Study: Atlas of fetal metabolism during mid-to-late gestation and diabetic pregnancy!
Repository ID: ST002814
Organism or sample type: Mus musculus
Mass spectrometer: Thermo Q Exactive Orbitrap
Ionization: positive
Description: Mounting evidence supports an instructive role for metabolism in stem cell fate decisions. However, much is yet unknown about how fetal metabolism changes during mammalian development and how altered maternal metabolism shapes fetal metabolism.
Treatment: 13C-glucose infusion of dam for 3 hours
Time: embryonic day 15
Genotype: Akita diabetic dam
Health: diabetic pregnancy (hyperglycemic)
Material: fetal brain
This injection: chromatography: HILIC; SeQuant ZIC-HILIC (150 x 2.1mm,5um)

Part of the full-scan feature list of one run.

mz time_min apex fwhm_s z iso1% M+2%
254.2474 1.65 2.2e5 23 - - -
226.2161 1.65 2.2e5 15 - - -
300.2891 1.65 2.1e5 29 - - -
70.0651 1.65 2.0e5 20 - - -
303.2158 1.65 2.0e5 15 - - -
301.2018 1.65 1.6e5 20 - - -
210.1848 1.65 1.5e5 20 - - -
742.5844 1.65 1.3e5 23 - - -
225.1480 1.70 2.2e5 23 - - -
219.1868 1.70 2.0e5 15 - - -
426.3571 1.70 1.9e5 17 - - -
268.2264 1.70 1.8e5 18 - - -
280.2292 1.70 1.6e5 20 - - -
568.5830 1.70 1.3e5 18 - - -
256.3710 1.70 1.0e5 12 - - -
520.3387 1.75 2.3e5 20 - - -
109.1013 1.75 2.3e5 32 - - -
290.2107 1.75 2.3e5 12 - - -
71.0852 1.75 2.2e5 23 - - -
438.2972 1.75 2.1e5 23 - - -
158.1536 1.75 2.0e5 15 - - -
502.2937 1.75 1.9e5 17 - - -
183.1490 1.75 1.7e5 12 - - -
336.2500 1.75 1.7e5 26 - - -
196.1693 1.75 1.5e5 29 - - -
214.1797 1.75 1.3e5 15 - - -
280.1426 1.80 2.3e5 15 - - -
209.1532 1.80 2.2e5 17 - - -
262.1644 1.80 1.9e5 15 - - -
333.3105 1.80 1.8e5 12 - - -
228.1953 1.80 1.8e5 41 - - -
332.2790 1.80 1.6e5 17 - - -
480.3078 1.80 1.4e5 15 - - -
278.1593 1.80 1.1e5 18 - - -
526.2917 1.85 2.4e5 23 - - -
155.1063 1.85 2.3e5 23 - - -
309.2261 1.85 2.3e5 20 - - -
262.2007 1.85 2.1e5 15 - - -
372.3098 1.85 2.0e5 15 - - -
216.1954 1.85 1.9e5 20 - - -
207.1376 1.85 1.9e5 18 - - -
149.1169 1.85 1.9e5 32 - - -
288.2526 1.85 1.9e5 26 - - -
175.0897 1.85 1.3e5 319 - - -
183.1014 1.85 1.2e5 27 - - -
274.1641 1.89 1.7e5 12 - - -
240.1590 1.89 1.6e5 18 - - -
158.1172 1.94 2.2e5 21 - - -
186.1120 1.94 2.0e5 12 - - -
226.1433 1.94 1.7e5 18 - - -
121.1011 1.99 2.4e5 12 - - -
220.1537 1.99 2.2e5 9 - - -
218.1382 1.99 1.6e5 21 - - -
172.0964 1.99 1.5e5 15 - - -
171.1011 1.99 1.4e5 27 - - -
206.1385 2.04 1.9e5 22 - - -
217.1542 2.04 1.1e5 31 - - -
199.1483 2.04 1.0e5 19 - - -
383.3257 2.09 1.3e5 43 - - -
137.0807 2.14 1.7e5 25 - - -
152.0470 2.14 1.3e5 119 - - -
130.0862 2.14 9.5e4 53 - - -
304.2110 2.14 7.4e4 47 - - -
381.2967 2.14 7.0e4 37 - - -
286.1097 2.14 4.8e4 22 - - -
222.0790 2.14 3.7e4 38 - - -
462.2968 2.20 2.2e5 19 - - -
151.0962 2.20 1.3e5 25 - - -
197.0932 2.20 1.2e5 28 - - -
194.1172 2.20 1.2e5 251 - - -
162.1122 2.20 7.6e4 25 - - -
223.1536 2.20 6.8e4 25 - - -
591.3625 2.25 1.2e5 28 - - -
156.1017 2.25 1.2e5 40 - - -
212.1281 2.25 9.4e4 53 - - -
112.0871 2.25 7.5e4 88 - - -
155.0812 2.25 6.4e4 41 - - -
174.0218 2.25 6.4e4 34 - - -
579.3676 2.25 6.3e4 28 - - -
212.1050 2.25 5.6e4 34 - - -
194.0754 2.25 4.2e4 38 - - -
144.0653 2.30 2.4e5 51 1 16 -
234.1332 2.30 1.1e5 70 - - -
100.0760 2.30 7.0e4 32 - - -
784.3847 2.30 5.7e4 22 - - -
201.2367 2.30 5.5e4 19 - - -
509.1835 2.30 5.3e4 37 - - -
752.5186 2.30 4.4e4 28 - - -
740.5806 2.30 3.4e4 22 - - -
146.0720 2.35 8.5e4 44 - - -
383.2166 2.35 5.1e4 143 - - -
794.6039 2.35 5.0e4 19 - - -
190.0496 2.35 4.6e4 111 - - -
223.1171 2.35 4.2e4 41 - - -
749.5295 2.35 3.9e4 22 - - -
301.1063 2.35 3.7e4 28 - - -
838.5569 2.35 3.6e4 31 - - -
810.5287 2.35 3.2e4 28 - - -
237.1957 2.35 3.2e4 220 - - -
86.0605 2.40 9.5e4 63 - - -
161.0918 2.40 4.6e4 44 - - -
172.1523 2.40 3.8e4 149 - - -
280.1400 2.45 4.0e4 35 - - -
146.9801 2.51 2.0e5 41 - - -
282.4068 2.51 1.5e5 10 - - -
404.3261 2.51 1.3e5 19 - - -
132.1018 2.51 9.7e4 37 - - -
123.0702 2.51 6.9e4 22 - - -
212.0588 2.51 6.1e4 41 - - -
243.0970 2.51 5.4e4 28 - - -
150.0581 2.51 5.0e4 28 - - -
207.1237 2.51 4.1e4 123 - - -
159.1126 2.56 7.9e4 60 - - -
609.3437 2.56 5.9e4 19 - - -
124.0524 2.56 5.0e4 25 - - -
233.1493 2.56 2.9e4 32 - - -
282.3998 2.61 6.2e4 19 - - -
154.0495 2.61 5.9e4 32 - - -
127.0502 2.61 5.4e4 35 - - -
354.2842 2.61 2.5e4 82 - - -
176.1278 2.61 2.5e4 28 - - -
160.0966 2.67 1.2e5 73 - - -
88.0762 2.67 6.3e4 35 - - -
102.0553 2.67 4.9e4 28 - - -
123.0605 2.67 4.4e4 13 - - -
170.0922 2.67 3.8e4 35 - - -
83.0608 2.67 2.6e4 88 - - -
476.1662 2.67 2.4e4 16 - - -
148.0966 2.67 1.9e4 16 - - -
212.0120 2.72 8.4e4 19 - - -
380.0860 2.72 6.1e4 47 - - -
248.1693 2.72 4.6e4 239 - - -
142.0861 2.72 4.5e4 136 - - -
147.0761 2.72 4.2e4 32 - - -
201.1120 2.72 3.6e4 41 - - -
235.1172 2.72 3.4e4 124 - - -
123.0922 2.72 3.3e4 25 - - -
434.3345 2.72 2.2e4 54 - - -
250.0930 2.77 1.4e5 32 1 12 -
445.1640 2.77 3.4e4 66 - - -
256.0584 2.77 2.8e4 63 - - -
232.1176 2.77 1.9e4 63 - - -
434.0377 2.77 1.7e4 19 - - -
262.0235 2.82 5.9e4 41 - - -
128.9534 2.82 2.3e4 47 - - -
212.0146 2.88 7.5e4 70 - - -
186.2214 2.88 7.3e4 38 - - -
452.3209 2.88 1.7e4 60 - - -
212.0606 2.93 8.0e4 32 - - -
189.1232 2.93 6.2e4 51 - - -
304.2992 2.93 3.6e4 48 - - -
206.0479 2.93 2.4e4 63 - - -
266.1382 2.93 1.6e4 19 - - -
168.0653 2.99 2.1e5 29 1 11 -
219.1336 2.99 6.5e4 47 - - -
219.0181 2.99 5.2e4 38 - - -
150.0548 2.99 3.3e4 35 - - -
164.0373 2.99 3.2e4 38 - - -
154.0607 2.99 3.1e4 35 - - -
279.1336 2.99 2.4e4 35 - - -
309.3256 3.04 1.9e5 47 1 23 -
286.1027 3.04 1.1e5 38 - - -
282.3268 3.04 8.5e4 35 - - -
169.0606 3.04 8.4e4 44 - - -
148.1329 3.04 6.6e4 38 - - -
168.1017 3.04 4.8e4 35 - - -
224.0912 3.04 3.4e4 44 - - -
377.1447 3.04 3.3e4 38 - - -
282.2986 3.04 3.1e4 54 - - -
254.1018 3.04 2.6e4 38 - - -
170.0809 3.04 2.3e4 44 - - -
223.1074 3.04 2.3e4 28 - - -
178.0353 3.04 2.0e4 98 - - -
724.5251 3.04 2.0e4 32 - - -
229.0815 3.04 2.0e4 28 - - -
740.5196 3.04 1.5e4 32 - - -
282.2261 3.09 1.1e5 35 - - -
240.1014 3.09 1.0e5 38 1 21 -
282.3347 3.09 6.5e4 29 - - -
178.0531 3.09 3.2e4 82 - - -
188.0916 3.09 3.0e4 86 - - -
768.5516 3.09 2.9e4 28 - - -
277.1834 3.09 2.6e4 79 - - -
260.1601 3.09 2.5e4 44 - - -
86.9514 3.09 2.1e4 19 - - -
141.1133 3.09 2.0e4 44 - - -
266.2554 3.09 1.8e4 16 - - -
223.0960 3.09 1.8e4 101 - - -
297.1441 3.09 1.7e4 29 - - -
81.0452 3.09 1.4e4 28 - - -
283.1031 3.14 1.8e5 35 1 15 -
151.0612 3.14 1.2e5 38 - - -
220.0809 3.14 1.1e5 31 - - -
312.1295 3.14 9.7e4 38 - - -
206.0808 3.14 9.3e4 31 - - -
282.2481 3.14 3.8e4 32 - - -
220.0964 3.14 3.2e4 41 - - -
220.1353 3.14 2.8e4 44 - - -
282.2124 3.14 2.6e4 22 - - -
177.1118 3.14 2.4e4 121 - - -
